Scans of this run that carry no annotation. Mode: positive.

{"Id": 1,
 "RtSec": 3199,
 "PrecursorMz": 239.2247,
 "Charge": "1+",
 "ms2": [[54.9790, 8], [56.9641, 32], [58.8960, 8], [59.9850, 9], [69.0411, 9], [71.0350, 7], [73.0110, 35], [81.0981, 14], [83.0310, 7], [89.0030, 35], [91.0740, 52], [94.9681, 16], [97.0910, 8], [102.1360, 100], [105.0490, 46], [119.0690, 12], [123.0930, 12], [133.1041, 6], [137.0380, 6], [165.0091, 8], [203.2570, 6], [221.1510, 92]]}

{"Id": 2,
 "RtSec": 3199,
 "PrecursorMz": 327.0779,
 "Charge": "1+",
 "ms2": [[68.9360, 3], [91.0570, 9], [98.9050, 16], [125.0300, 3], [153.1120, 5], [154.0021, 4], [221.0710, 92], [225.1111, 37], [227.1310, 7], [229.0140, 7], [229.8450, 3], [230.1540, 4], [233.8980, 5], [234.2951, 5], [239.0060, 100], [244.0141, 5]]}

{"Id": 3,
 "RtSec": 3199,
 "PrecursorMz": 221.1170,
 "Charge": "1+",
 "ms2": [[56.9930, 7], [73.0080, 100], [74.0141, 42], [74.9330, 5], [87.0761, 10], [88.0540, 7], [91.1271, 93], [91.9850, 50], [93.0970, 6], [95.0380, 5], [115.9100, 4], [137.0581, 7], [138.0650, 3], [140.0181, 3], [161.9880, 5], [165.0240, 3], [179.9581, 6], [208.0061, 6]]}

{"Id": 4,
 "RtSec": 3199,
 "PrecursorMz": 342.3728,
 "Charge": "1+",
 "ms2": [[54.9620, 11], [56.9220, 54], [57.9090, 8], [69.0001, 6], [71.0100, 23], [73.0831, 9], [83.1070, 8], [85.0751, 28], [88.0750, 13], [91.0530, 12], [92.0301, 10], [97.0341, 14], [99.0020, 100], [99.9891, 51], [101.0471, 6], [102.0091, 9], [111.1101, 7], [239.9080, 7], [279.9011, 8], [282.1260, 6], [300.0331, 7], [325.8010, 8]]}

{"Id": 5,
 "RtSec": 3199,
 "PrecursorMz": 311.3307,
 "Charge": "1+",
 "ms2": [[56.9911, 8], [69.0270, 5], [71.0070, 4], [73.1080, 20], [83.0560, 3], [91.0720, 20], [111.1260, 3], [221.0491, 72], [225.0410, 31], [226.9640, 4], [239.0870, 100]]}

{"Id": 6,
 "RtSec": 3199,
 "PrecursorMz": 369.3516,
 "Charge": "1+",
 "ms2": [[54.9570, 4], [56.9901, 15], [71.0491, 20], [73.0641, 29], [83.1200, 3], [91.0920, 32], [101.0461, 38], [111.0380, 72], [129.0060, 100], [147.0040, 44], [149.0020, 7], [150.9921, 4], [166.9991, 6], [268.9280, 8], [283.1290, 3], [285.0270, 53], [299.0220, 6], [301.0771, 9], [354.9751, 9], [355.3860, 8], [357.7100, 24]]}

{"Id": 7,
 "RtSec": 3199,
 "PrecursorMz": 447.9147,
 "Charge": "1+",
 "ms2": [[91.1020, 24], [99.1311, 100], [102.0261, 16], [149.0300, 20], [150.1320, 9], [166.9421, 13], [208.8590, 38], [210.7570, 29], [226.0990, 13], [227.1680, 12], [318.8120, 18], [319.3480, 12], [320.8051, 56], [328.1060, 11], [344.1580, 8], [359.9541, 22], [360.9530, 10], [361.3681, 10], [362.0200, 86], [391.3330, 11], [431.1311, 14], [445.5400, 10]]}

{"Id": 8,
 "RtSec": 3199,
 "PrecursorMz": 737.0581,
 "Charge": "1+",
 "ms2": [[88.0191, 15], [102.1161, 100], [129.1081, 4], [357.7951, 5], [386.7410, 4], [426.4891, 5], [426.9980, 4], [427.8430, 9], [443.1570, 5], [469.9330, 12], [483.7170, 5], [511.9771, 18], [514.8370, 5], [526.7460, 11], [540.8180, 7], [552.9360, 5], [553.9180, 14], [554.2910, 8], [558.8981, 4], [586.3411, 4], [620.8040, 6], [719.9081, 9]]}

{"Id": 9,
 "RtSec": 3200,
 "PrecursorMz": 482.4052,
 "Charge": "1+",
 "ms2": [[57.0841, 49], [88.1150, 21], [89.0180, 68], [100.1110, 20], [102.0560, 36], [104.0741, 30], [133.0280, 49], [141.9720, 52], [176.9810, 44], [220.1040, 16], [224.9531, 22], [226.8290, 17], [239.1001, 18], [283.2220, 100], [356.8060, 14], [370.6790, 40], [380.2620, 18], [393.0690, 27], [398.8240, 17], [399.4341, 20], [422.1640, 27], [465.4170, 32]]}

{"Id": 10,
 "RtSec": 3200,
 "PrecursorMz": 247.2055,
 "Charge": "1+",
 "ms2": [[56.9810, 100], [69.0591, 44], [69.9940, 51], [81.0991, 52], [95.0751, 68], [107.1331, 59], [111.0480, 52], [115.1470, 68], [116.1231, 50], [120.9840, 58], [133.0711, 61], [135.1730, 48], [144.9221, 71], [149.1580, 81], [159.0710, 42], [160.9130, 48], [163.0330, 49], [173.1201, 69], [186.9170, 53], [191.1701, 45], [201.0700, 75], [228.8721, 81]]}

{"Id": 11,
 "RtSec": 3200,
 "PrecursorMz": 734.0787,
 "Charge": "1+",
 "ms2": [[74.0300, 16], [88.0441, 51], [102.1141, 100], [184.0720, 54], [228.9780, 9], [356.7950, 10], [412.0720, 14], [484.9380, 18], [508.1591, 21], [511.7010, 12], [514.7601, 13], [522.7640, 13], [550.0570, 20], [553.2490, 9], [613.8380, 10], [618.8561, 10], [656.0640, 13], [657.4551, 14], [658.1191, 10], [669.9020, 14], [670.3870, 10], [726.4100, 10]]}

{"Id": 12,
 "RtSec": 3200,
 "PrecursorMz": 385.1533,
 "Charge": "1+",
 "ms2": [[72.9071, 36], [74.0680, 13], [90.9961, 24], [93.1150, 13], [95.1311, 12], [98.9520, 13], [149.0211, 20], [150.9761, 21], [167.0220, 27], [221.0350, 46], [222.8300, 15], [223.2101, 30], [225.1520, 67], [226.1841, 35], [227.0590, 100], [238.9530, 38], [240.9530, 47], [298.0070, 27], [299.1320, 23], [299.9640, 13], [300.9580, 20], [358.9910, 33]]}

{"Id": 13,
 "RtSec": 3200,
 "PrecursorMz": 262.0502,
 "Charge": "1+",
 "ms2": [[57.0880, 14], [74.0361, 6], [87.8790, 7], [98.9710, 87], [114.8410, 10], [138.0530, 6], [141.0610, 6], [147.9930, 7], [151.8881, 7], [159.9290, 31], [163.0570, 10], [171.9270, 9], [174.1650, 9], [177.9601, 100], [189.9340, 12], [202.0150, 9], [217.9150, 9], [218.8810, 7], [220.0371, 18], [233.9240, 6], [238.0080, 9], [243.9940, 10]]}

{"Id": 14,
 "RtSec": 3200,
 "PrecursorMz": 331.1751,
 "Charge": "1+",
 "ms2": [[54.9330, 10], [57.0051, 10], [71.0210, 4], [73.0431, 4], [80.9150, 8], [88.0920, 3], [88.9830, 4], [91.1100, 8], [99.0120, 100], [108.9120, 4], [116.9880, 7], [148.8530, 3], [161.0500, 9], [174.9401, 3], [176.9240, 6], [228.9870, 42], [257.2090, 3], [259.1320, 3], [271.0031, 41], [289.1711, 3], [303.2711, 4], [313.1391, 5]]}

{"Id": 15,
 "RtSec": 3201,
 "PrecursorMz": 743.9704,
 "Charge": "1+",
 "ms2": [[88.0390, 31], [102.0790, 16], [184.1331, 100], [358.7050, 13], [412.9370, 14], [416.0260, 13], [428.6980, 15], [457.9791, 20], [466.7910, 19], [486.9791, 16], [499.8470, 29], [513.6951, 14], [514.6250, 17], [526.9301, 13], [541.9760, 86], [548.7681, 15], [581.8420, 16], [605.2460, 13], [622.6720, 32], [623.7130, 25], [624.1000, 18], [655.3750, 24]]}

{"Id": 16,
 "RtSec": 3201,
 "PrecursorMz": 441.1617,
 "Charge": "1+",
 "ms2": [[57.0510, 7], [58.8941, 18], [74.0861, 4], [88.1140, 100], [98.9790, 62], [100.0360, 15], [102.0410, 31], [116.9070, 9], [175.0660, 5], [218.2070, 4], [352.0780, 4], [353.0600, 12], [353.4000, 10], [356.3030, 6], [356.6840, 6], [357.8741, 19], [371.6840, 54], [372.2400, 10], [399.4581, 4], [399.9700, 8], [403.9030, 9], [424.1560, 4]]}

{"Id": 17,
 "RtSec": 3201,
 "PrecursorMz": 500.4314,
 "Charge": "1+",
 "ms2": [[58.9370, 11], [74.0070, 100], [88.1070, 6], [100.9810, 3], [102.0540, 40], [117.0660, 6], [202.0800, 3], [226.8791, 3], [285.0330, 6], [371.0851, 3], [483.2821, 7]]}

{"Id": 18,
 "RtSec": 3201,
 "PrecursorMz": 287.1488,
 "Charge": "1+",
 "ms2": [[54.9590, 75], [56.9980, 35], [69.0260, 100], [72.9690, 31], [81.1080, 40], [82.9430, 33], [95.0261, 40], [97.0530, 28], [111.0561, 62], [117.0491, 21], [121.0740, 19], [124.9530, 32], [135.0071, 23], [143.0551, 53], [160.9290, 30], [174.9990, 22], [177.1000, 36], [203.0610, 19], [226.9061, 19], [259.1351, 21], [268.8551, 58], [271.0091, 33]]}

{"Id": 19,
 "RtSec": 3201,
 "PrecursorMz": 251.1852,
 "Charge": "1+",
 "ms2": [[56.9700, 21], [58.9700, 79], [59.9720, 36], [69.0011, 6], [87.0341, 9], [99.0650, 6], [101.0151, 13], [102.0400, 100], [139.9450, 11], [148.8260, 10], [150.1211, 16], [151.9621, 9], [153.8900, 9], [169.9280, 8], [176.1330, 7], [188.1811, 11], [195.9340, 11], [206.0961, 6], [219.2391, 8], [223.9811, 8], [233.9490, 11], [235.1871, 54]]}

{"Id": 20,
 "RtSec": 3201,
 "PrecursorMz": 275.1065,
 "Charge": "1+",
 "ms2": [[57.0210, 34], [68.9450, 13], [81.0250, 16], [85.0501, 13], [95.0520, 12], [97.0590, 7], [105.0350, 100], [109.0760, 11], [111.0401, 12], [121.0531, 13], [123.0831, 11], [133.1080, 7], [135.0360, 7], [148.8230, 8], [161.0530, 8], [165.1710, 9], [197.0960, 45], [198.8871, 8], [201.0800, 19], [219.2420, 7], [221.0031, 9], [257.2760, 15]]}

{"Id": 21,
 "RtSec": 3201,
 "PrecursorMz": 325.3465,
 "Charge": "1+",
 "ms2": [[56.9940, 100], [71.0761, 33], [81.0280, 16], [83.1140, 43], [85.0800, 29], [86.9420, 10], [97.0230, 34], [101.0690, 8], [111.0880, 24], [112.9330, 11], [117.1011, 8], [121.0231, 9], [125.0561, 11], [128.9661, 10], [150.9081, 11], [226.9951, 8], [233.1810, 11], [241.1010, 9], [264.2490, 13], [265.1530, 14], [306.8230, 10], [307.2521, 14]]}

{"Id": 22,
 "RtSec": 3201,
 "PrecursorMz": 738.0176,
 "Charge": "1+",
 "ms2": [[102.1020, 100], [184.1030, 4], [371.6590, 5], [385.7851, 6], [401.0390, 3], [401.8200, 4], [406.7410, 4], [427.6790, 4], [445.9701, 4], [469.8450, 11], [511.7981, 15], [527.0831, 10], [538.6580, 4], [541.1400, 5], [549.9910, 3], [550.9290, 4], [553.9690, 21], [585.9410, 15], [618.0851, 6], [660.0040, 7]]}

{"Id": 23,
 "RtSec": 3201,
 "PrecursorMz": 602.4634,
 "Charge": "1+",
 "ms2": [[81.0670, 6], [85.0481, 5], [88.0571, 17], [102.0911, 100], [120.9490, 10], [245.0740, 5], [248.2191, 10], [320.2400, 6], [325.9541, 5], [357.1560, 5], [384.8030, 18], [412.1110, 7], [412.7430, 23], [427.1780, 6], [427.7470, 17], [454.1430, 7], [454.8110, 9], [469.8161, 13], [497.0360, 10], [511.9850, 9], [538.8560, 19], [576.9780, 8]]}

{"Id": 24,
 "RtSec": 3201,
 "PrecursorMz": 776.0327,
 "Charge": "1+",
 "ms2": [[356.7800, 28], [384.7370, 54], [426.8051, 68], [441.8030, 31], [467.7291, 9], [468.9020, 65], [483.8170, 39], [510.9670, 100], [514.7980, 49], [515.7960, 21], [525.8901, 11], [526.8981, 21], [542.9530, 61], [552.9880, 11], [564.0440, 12], [564.7690, 11], [565.1741, 9], [578.9440, 61], [591.9630, 20], [605.9900, 41], [610.8680, 15], [716.0460, 61]]}

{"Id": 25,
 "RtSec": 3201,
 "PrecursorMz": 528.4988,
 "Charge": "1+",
 "ms2": [[86.0560, 3], [102.0760, 100], [103.1060, 25], [143.1141, 4], [183.9510, 33], [511.3420, 10]]}

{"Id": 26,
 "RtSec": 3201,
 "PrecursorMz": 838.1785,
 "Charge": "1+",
 "ms2": [[85.9450, 7], [125.9410, 7], [183.9821, 46], [199.0020, 6], [288.1430, 7], [335.2170, 11], [356.6980, 7], [360.0251, 7], [384.7740, 24], [422.9920, 9], [426.8311, 13], [468.9190, 13], [483.8801, 11], [511.0570, 19], [525.1470, 7], [526.0820, 39], [526.7361, 10], [552.8600, 100], [553.3450, 14], [584.9720, 19], [655.7101, 10], [656.6620, 7]]}

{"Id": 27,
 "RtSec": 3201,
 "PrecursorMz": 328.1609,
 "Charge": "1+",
 "ms2": [[57.0661, 4], [69.0050, 4], [73.0270, 12], [84.9910, 5], [87.9120, 4], [90.9700, 8], [98.9120, 17], [102.0160, 8], [111.1020, 5], [152.8430, 5], [153.9741, 3], [166.9731, 3], [221.1050, 79], [225.0110, 31], [226.9660, 3], [233.9410, 6], [239.0981, 100], [240.0450, 3], [244.0011, 5]]}

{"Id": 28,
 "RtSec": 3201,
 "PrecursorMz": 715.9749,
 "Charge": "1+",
 "ms2": [[356.8220, 46], [384.8770, 61], [398.6810, 11], [399.8030, 35], [400.7050, 20], [426.7990, 75], [441.7120, 35], [467.9200, 19], [468.8600, 63], [483.8150, 43], [510.4850, 10], [510.9770, 100], [514.9370, 52], [515.8181, 16], [521.8760, 25], [536.8060, 15], [542.9380, 37], [563.8500, 15], [565.0890, 12], [578.9420, 52], [591.9500, 25], [606.0551, 48]]}

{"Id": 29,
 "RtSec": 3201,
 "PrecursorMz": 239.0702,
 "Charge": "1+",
 "ms2": [[57.0051, 29], [58.9851, 9], [71.0130, 6], [72.8880, 25], [83.0720, 7], [85.1201, 7], [89.0581, 40], [91.0100, 51], [95.0631, 17], [97.1290, 8], [99.0770, 9], [102.1171, 100], [105.1291, 28], [109.0850, 11], [123.0020, 11], [127.1151, 6], [133.0631, 7], [137.0270, 7], [163.0450, 7], [183.1041, 12], [211.0201, 14], [221.0950, 58]]}

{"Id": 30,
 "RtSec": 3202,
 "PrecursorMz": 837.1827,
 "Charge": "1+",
 "ms2": [[102.1390, 100], [183.9020, 19], [184.2390, 6], [239.0790, 6], [327.1310, 9], [340.9541, 8], [358.8231, 11], [428.7300, 9], [436.9840, 8], [445.5011, 7], [467.9390, 10], [468.8560, 9], [482.8420, 23], [550.5620, 7], [551.9660, 18], [577.5680, 8], [583.6981, 18], [584.0950, 20], [586.8110, 7], [683.8401, 15], [688.8540, 10], [712.5400, 7]]}

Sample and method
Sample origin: Homo sapiens
Acquired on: Orbitrap Eclipse
Method: MS/MS in quadrupole linear ion trap
Material: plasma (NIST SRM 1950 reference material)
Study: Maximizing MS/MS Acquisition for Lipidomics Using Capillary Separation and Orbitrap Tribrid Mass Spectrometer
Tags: lipidomics, nanoLC, tribrid instrument
Accession: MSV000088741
